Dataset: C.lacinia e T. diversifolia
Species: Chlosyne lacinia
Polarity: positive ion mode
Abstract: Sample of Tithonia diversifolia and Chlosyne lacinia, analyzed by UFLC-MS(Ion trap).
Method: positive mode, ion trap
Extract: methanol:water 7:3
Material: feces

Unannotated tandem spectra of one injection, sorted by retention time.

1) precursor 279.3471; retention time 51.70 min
149.108=1000
167.058=38
191.058=31
201.140=25
205.131=401
219.080=554
223.156=59
243.117=39

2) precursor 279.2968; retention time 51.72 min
149.108=1000
191.117=41
201.093=110
205.112=391
219.106=559
223.135=66
231.086=20

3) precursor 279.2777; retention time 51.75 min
149.105=1000
167.180=50
201.106=92
205.125=507
218.148=20
219.105=523

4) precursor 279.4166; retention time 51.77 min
149.133=1000
173.180=24
191.151=35
201.087=43
204.178=52
205.164=571
219.144=616
220.193=27
223.210=23

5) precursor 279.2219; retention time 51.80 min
149.136=1000
167.117=63
191.055=25
201.112=229
204.099=87
205.156=535
217.242=26
219.106=876
223.080=55
261.148=31

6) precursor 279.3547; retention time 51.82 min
149.119=1000
173.117=24
201.083=59
205.091=389
219.132=556
222.179=21
223.244=54

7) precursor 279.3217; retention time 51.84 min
149.142=1000
174.086=36
201.134=133
203.242=41
205.118=812
219.084=691
242.054=26

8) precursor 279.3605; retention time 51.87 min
149.109=1000
163.211=22
201.136=75
205.115=506
219.105=456
223.117=23
261.204=51

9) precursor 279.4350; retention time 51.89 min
149.101=1000
150.107=22
201.076=71
205.151=516
219.168=564
223.232=57

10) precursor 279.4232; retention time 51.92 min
149.163=1000
167.120=31
201.130=159
205.157=379
219.131=910
220.103=63
223.211=45

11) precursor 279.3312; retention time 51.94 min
149.095=1000
159.148=39
173.100=23
201.146=55
204.211=60
204.811=69
205.126=932
219.136=671
223.184=22
237.242=43

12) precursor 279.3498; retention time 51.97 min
149.109=1000
167.146=26
201.172=74
204.086=24
205.146=495
219.135=644
220.148=20
237.117=26
261.297=22

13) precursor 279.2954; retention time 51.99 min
149.104=1000
191.238=24
200.998=32
205.106=272
219.157=455

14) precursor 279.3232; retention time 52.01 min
149.123=1000
191.216=21
201.103=117
204.757=124
205.140=792
219.132=893
220.179=99
223.000=20

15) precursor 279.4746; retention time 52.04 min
149.104=1000
201.183=177
205.113=398
219.148=482
241.160=22
243.117=25
252.023=22

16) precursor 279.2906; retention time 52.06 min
149.107=1000
200.054=27
201.180=105
205.093=492
219.115=654
223.173=31
243.273=28

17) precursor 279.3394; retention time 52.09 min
149.110=1000
191.210=24
201.113=119
205.136=580
206.836=42
219.119=780
236.211=26

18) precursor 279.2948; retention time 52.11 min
149.133=1000
167.117=23
191.097=67
201.121=74
201.230=24
205.150=314
219.099=458
223.095=58

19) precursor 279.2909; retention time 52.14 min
149.121=1000
187.117=22
191.087=40
201.137=148
205.131=342
219.146=505
223.149=24

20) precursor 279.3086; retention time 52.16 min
149.123=1000
167.045=38
201.167=88
205.148=517
219.119=570
223.171=40
261.162=52

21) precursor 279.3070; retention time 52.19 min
149.125=1000
201.116=160
205.103=357
219.111=590
223.149=77

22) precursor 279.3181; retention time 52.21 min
149.090=1000
167.192=64
201.137=161
205.138=563
219.153=697
223.179=30
247.242=41
251.086=41
261.211=51

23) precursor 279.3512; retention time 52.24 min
149.119=1000
201.138=70
204.793=55
205.150=422
219.126=290
223.247=30

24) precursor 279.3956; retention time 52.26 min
149.117=1000
167.141=28
191.062=107
201.169=148
204.793=74
205.144=365
219.132=565
223.172=32
233.211=24

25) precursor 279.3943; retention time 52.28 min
149.153=1000
201.091=41
204.124=47
205.148=515
219.127=386
223.124=33

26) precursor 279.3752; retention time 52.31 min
149.127=1000
183.211=37
191.082=22
201.055=62
205.141=389
219.138=756
223.211=20
237.961=23
261.180=25

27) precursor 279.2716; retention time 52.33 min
109.086=49
149.128=1000
167.148=31
191.055=34
201.094=47
205.089=430
219.166=439
220.149=21

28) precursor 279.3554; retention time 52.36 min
149.090=1000
159.148=40
201.131=155
204.762=62
205.144=507
219.129=771
223.052=27

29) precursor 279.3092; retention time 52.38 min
149.104=1000
191.117=22
201.131=78
205.104=370
219.137=652
223.197=33

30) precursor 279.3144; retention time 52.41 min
149.153=1000
191.181=20
199.992=26
201.141=79
205.134=371
219.113=576
223.211=42
236.867=42

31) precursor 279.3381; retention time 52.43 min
149.123=1000
201.171=85
205.091=529
219.127=712
250.304=24
260.229=21

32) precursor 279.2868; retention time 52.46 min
149.110=1000
201.145=207
205.100=430
219.106=644
243.150=34

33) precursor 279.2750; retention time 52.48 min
149.102=1000
201.027=75
201.229=153
205.119=356
219.147=662
276.898=28

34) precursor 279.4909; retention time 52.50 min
149.115=1000
173.210=24
201.111=224
205.119=618
206.004=62
219.127=767
223.120=76
243.267=33

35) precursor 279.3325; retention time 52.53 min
109.117=39
149.099=1000
201.091=41
203.960=23
205.195=371
219.123=381
219.270=31
223.264=77

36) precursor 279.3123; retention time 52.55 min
149.108=1000
167.127=40
191.138=39
201.134=50
205.183=520
219.132=604
250.805=57
251.061=61
255.868=40
261.211=87

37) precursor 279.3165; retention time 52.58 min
149.130=1000
167.030=35
201.081=42
205.149=544
215.211=44
219.133=568
235.273=33

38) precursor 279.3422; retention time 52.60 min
111.117=23
149.122=1000
169.211=28
173.061=36
201.103=33
205.187=266
219.114=525
223.178=52
238.086=25

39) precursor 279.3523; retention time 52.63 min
149.126=1000
179.211=34
201.049=54
205.164=289
219.135=512
223.179=50

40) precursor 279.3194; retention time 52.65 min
126.992=27
149.153=1000
167.117=26
179.148=38
201.132=96
205.113=677
219.148=433
223.116=28
261.180=28

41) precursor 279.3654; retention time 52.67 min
149.119=1000
187.211=26
190.835=27
201.107=102
205.142=424
217.211=26
219.144=435
223.147=29
261.084=64
261.272=28

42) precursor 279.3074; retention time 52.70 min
149.109=1000
201.071=172
204.770=65
205.112=458
219.129=915
255.929=41

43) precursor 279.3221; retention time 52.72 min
149.087=1000
167.086=26
191.130=80
201.124=130
205.134=483
219.171=681
240.994=37
249.273=33
276.899=41

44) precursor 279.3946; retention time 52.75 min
149.158=1000
199.148=27
201.096=115
204.202=58
204.780=68
205.135=420
219.124=655
223.167=65
261.117=21

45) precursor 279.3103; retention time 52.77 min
149.105=1000
167.148=31
173.054=47
201.088=47
204.180=36
205.104=628
219.128=551
225.211=42
251.242=39

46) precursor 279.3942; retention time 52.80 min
149.152=1000
187.180=23
201.189=148
205.145=493
219.135=945
223.144=144
238.070=32

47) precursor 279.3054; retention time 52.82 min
145.180=24
149.074=1000
167.144=36
201.196=105
205.124=487
219.078=519

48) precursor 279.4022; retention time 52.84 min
149.091=1000
150.180=35
191.176=61
201.105=123
205.123=389
206.179=20
219.143=627
223.189=52
261.030=28

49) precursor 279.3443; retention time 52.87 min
149.095=1000
201.085=81
205.130=393
219.081=249
243.023=42

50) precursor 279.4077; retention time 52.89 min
149.122=1000
191.063=21
201.191=124
205.137=360
219.115=899

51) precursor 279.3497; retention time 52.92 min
149.124=1000
167.117=31
173.179=22
201.177=208
205.159=519
219.117=363

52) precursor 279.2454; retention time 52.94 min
149.127=1000
191.148=44
201.132=93
205.143=494
219.100=751
223.076=43

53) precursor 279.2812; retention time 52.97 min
149.071=1000
191.178=81
201.134=131
205.150=418
219.144=488
223.144=31
238.085=23
242.992=30
255.992=21

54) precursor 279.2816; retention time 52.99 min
149.108=1000
201.101=93
205.162=393
219.119=520
223.068=33

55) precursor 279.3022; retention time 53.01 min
149.112=1000
201.158=120
205.145=520
219.110=738
237.995=45
261.202=58

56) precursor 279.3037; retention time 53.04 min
149.122=1000
189.023=29
201.180=166
205.201=272
219.137=619
223.086=60
261.145=45

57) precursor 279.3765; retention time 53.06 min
149.088=1000
167.099=71
175.148=22
191.213=22
200.904=20
201.147=52
205.118=668
219.151=898
261.166=22

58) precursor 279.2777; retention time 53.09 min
137.148=26
149.096=1000
201.082=122
205.110=514
215.211=30
219.151=874

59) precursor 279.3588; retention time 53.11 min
149.116=1000
151.179=42
167.102=43
191.178=31
201.198=53
205.185=511
219.117=592
223.196=30

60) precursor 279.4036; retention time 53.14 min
141.086=32
149.117=1000
199.180=43
201.134=73
205.109=423
219.157=700
223.113=65
251.304=20
255.086=24

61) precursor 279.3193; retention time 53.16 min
149.112=1000
190.087=28
201.125=101
204.769=73
205.118=574
219.112=515
223.247=69
261.273=28

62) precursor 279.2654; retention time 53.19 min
149.131=1000
168.180=29
197.211=23
201.168=41
205.141=484
219.128=975
223.261=41

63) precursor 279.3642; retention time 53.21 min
149.104=1000
201.117=75
204.179=28
205.141=491
217.273=26
219.108=475

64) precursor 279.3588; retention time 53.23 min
149.133=1000
150.154=50
191.196=27
201.170=52
205.120=687
219.130=863
223.157=33
243.086=21
251.117=27
257.023=24

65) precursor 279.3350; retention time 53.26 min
149.128=1000
201.190=55
205.128=322
219.122=603
223.226=28

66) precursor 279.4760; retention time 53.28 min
149.131=1000
187.211=21
190.148=38
201.041=304
205.160=613
206.197=26
219.114=761
223.200=26
237.992=28

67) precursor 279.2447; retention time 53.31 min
149.124=1000
201.032=78
205.123=330
219.111=493
260.117=51

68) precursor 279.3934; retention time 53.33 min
149.152=1000
201.136=94
205.096=466
215.251=40
219.099=637
221.179=35
223.163=50
243.260=21
261.228=24

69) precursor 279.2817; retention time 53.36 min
149.122=1000
201.038=58
201.238=43
205.113=413
219.098=555
223.079=65
223.280=46
261.169=58

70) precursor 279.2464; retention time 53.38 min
149.142=1000
191.124=72
201.106=88
205.151=332
219.119=454
223.112=66
243.210=45

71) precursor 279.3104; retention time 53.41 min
149.121=1000
167.136=73
191.213=65
200.899=27
201.155=93
205.127=432
219.148=590
223.242=28
255.836=22
261.304=25

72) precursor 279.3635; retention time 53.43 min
149.127=1000
190.994=25
201.094=97
205.101=382
219.133=724
223.273=23
256.122=54
261.061=49

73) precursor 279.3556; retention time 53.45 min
149.121=1000
201.117=76
205.066=260
219.150=359
223.222=42

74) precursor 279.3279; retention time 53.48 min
149.104=1000
173.001=48
201.132=85
205.101=406
219.110=600
223.211=66
233.264=34
243.211=24
261.024=36

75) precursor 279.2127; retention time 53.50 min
149.120=1000
201.187=135
205.131=517
219.113=514

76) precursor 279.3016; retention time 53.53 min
149.116=1000
201.098=198
205.161=639
219.144=639
237.179=41
255.992=40

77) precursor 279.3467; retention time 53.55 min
149.123=1000
167.117=42
201.151=53
205.163=281
219.168=506
223.100=45
233.211=24
250.242=27
261.211=47

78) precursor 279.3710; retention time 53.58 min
149.111=1000
191.091=48
200.977=23
205.118=384
218.776=26
219.129=668
219.965=28

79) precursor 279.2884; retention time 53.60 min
149.114=1000
191.147=47
201.064=69
205.112=488
219.146=719
221.054=26
223.106=24
237.179=24
256.077=32
259.180=20

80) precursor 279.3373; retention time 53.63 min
149.133=1000
173.023=26
201.122=79
205.060=427
205.237=115
219.109=498
223.200=46
261.087=29

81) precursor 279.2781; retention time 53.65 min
149.111=1000
191.115=31
201.126=137
205.172=429
215.086=34
219.134=820
261.138=54

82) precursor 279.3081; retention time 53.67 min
149.120=1000
201.146=191
205.109=651
219.122=902
235.242=33

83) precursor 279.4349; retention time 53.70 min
149.109=1000
201.092=80
205.115=606
219.113=858
219.966=23
261.234=22

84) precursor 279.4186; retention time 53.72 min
149.134=1000
187.179=39
191.104=60
201.190=68
205.116=673
219.133=718
223.172=93
237.180=39
256.898=42
261.149=57

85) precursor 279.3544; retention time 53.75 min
149.133=1000
155.148=33
163.147=23
190.933=45
201.160=84
204.792=86
205.115=394
219.118=783
223.273=31
272.055=29

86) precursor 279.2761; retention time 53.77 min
149.112=1000
167.211=23
173.211=23
201.105=68
204.800=76
205.128=401
219.144=462
223.223=38
261.273=40

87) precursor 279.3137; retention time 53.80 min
149.122=1000
181.117=29
191.086=43
201.135=154
205.152=426
219.139=785
223.134=70
238.055=38

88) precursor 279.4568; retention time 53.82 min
149.113=1000
173.086=62
191.188=40
201.163=122
202.117=26
205.140=617
219.163=608
261.187=57

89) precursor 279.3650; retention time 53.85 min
149.121=1000
150.148=29
201.123=102
205.125=519
219.104=702
223.204=57

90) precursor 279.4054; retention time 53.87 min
149.115=1000
179.796=22
191.093=61
201.067=67
205.144=443
215.117=30
219.136=468
223.100=22
235.242=25
262.148=24

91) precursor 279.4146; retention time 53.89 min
149.104=1000
201.196=75
205.160=506
219.126=529
220.961=32
223.174=57

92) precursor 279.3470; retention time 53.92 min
149.132=1000
201.069=106
205.137=392
219.153=543
223.122=28

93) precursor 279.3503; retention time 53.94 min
149.101=1000
191.083=45
201.061=115
204.843=28
205.148=361
219.098=486
221.228=43
223.082=79
261.179=23

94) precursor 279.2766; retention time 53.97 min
149.112=1000
167.086=30
177.211=21
201.167=104
205.130=400
219.137=507
223.162=27
243.095=35
258.151=28
261.210=41

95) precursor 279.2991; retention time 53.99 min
149.111=1000
167.085=23
191.164=62
197.180=29
201.117=175
205.101=536
219.115=915
223.087=59
243.179=34

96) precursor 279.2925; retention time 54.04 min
149.124=1000
191.029=24
201.200=115
205.111=588
219.136=458
238.086=30
261.301=36

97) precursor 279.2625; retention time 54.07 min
149.123=1000
167.094=20
201.175=44
205.092=235
205.235=34
219.151=478
222.967=37
233.217=30

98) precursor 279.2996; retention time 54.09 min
149.123=1000
190.973=37
201.178=47
205.116=491
219.111=852
223.235=67
261.086=38

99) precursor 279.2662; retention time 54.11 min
149.109=1000
191.080=50
201.161=60
205.143=557
219.139=605
223.186=159
233.117=25

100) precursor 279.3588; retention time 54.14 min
149.105=1000
201.134=200
204.181=33
205.112=410
219.128=949

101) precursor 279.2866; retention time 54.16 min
149.130=1000
167.210=23
173.071=22
201.189=66
205.146=489
219.159=349
223.119=46

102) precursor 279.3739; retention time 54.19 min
149.087=996
191.242=22
201.132=146
205.111=768
206.179=23
219.139=1000
219.867=68
223.152=101

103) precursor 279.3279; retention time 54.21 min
149.143=1000
150.117=31
201.043=42
205.142=450
219.097=593
223.221=54
237.211=24
243.139=37

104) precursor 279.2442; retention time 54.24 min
149.158=1000
201.102=44
205.126=387
219.138=421
223.175=48
233.148=30
261.267=23

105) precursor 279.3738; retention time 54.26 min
149.131=1000
173.117=38
191.176=48
201.219=75
205.139=461
219.117=647

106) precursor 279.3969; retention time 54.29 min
149.125=1000
159.086=25
181.148=22
191.152=67
201.197=109
205.112=508
206.025=49
219.108=600
223.250=54

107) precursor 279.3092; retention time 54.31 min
149.119=1000
201.155=57
205.133=301
219.123=340
223.210=21
242.961=25
260.898=22
261.274=31

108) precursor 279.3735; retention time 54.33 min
149.128=1000
173.138=41
201.129=43
204.023=21
205.153=456
219.145=692
223.067=42
251.086=22
261.263=73

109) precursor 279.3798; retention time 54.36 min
149.087=1000
167.086=22
173.086=41
201.112=108
205.162=469
219.162=776
223.184=28

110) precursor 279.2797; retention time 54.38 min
149.121=1000
162.992=20
173.148=53
201.059=87
205.145=533
214.960=41
219.151=540
223.137=45
238.251=39

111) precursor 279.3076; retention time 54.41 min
149.116=1000
167.083=44
201.103=85
205.068=461
219.105=553
219.254=47
223.116=21

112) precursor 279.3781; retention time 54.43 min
149.114=1000
168.055=39
190.944=22
201.132=51
205.212=234
219.120=786
223.114=30

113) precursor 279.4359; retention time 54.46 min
149.119=1000
201.118=83
205.155=491
209.023=28
219.126=590
223.114=39

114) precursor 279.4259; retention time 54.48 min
149.143=1000
173.130=46
201.183=208
205.095=388
219.126=863
243.086=25

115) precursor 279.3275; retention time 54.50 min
149.135=1000
182.054=50
201.110=117
205.141=507
219.136=786
261.191=70

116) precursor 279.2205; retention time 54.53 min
149.127=1000
163.164=30
167.148=24
201.109=138
205.124=329
219.174=577

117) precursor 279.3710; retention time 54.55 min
149.126=1000
201.119=115
205.130=440
219.109=733
261.124=82

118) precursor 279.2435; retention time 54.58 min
149.133=1000
203.180=40
205.153=358
219.156=551
243.148=40
261.180=66
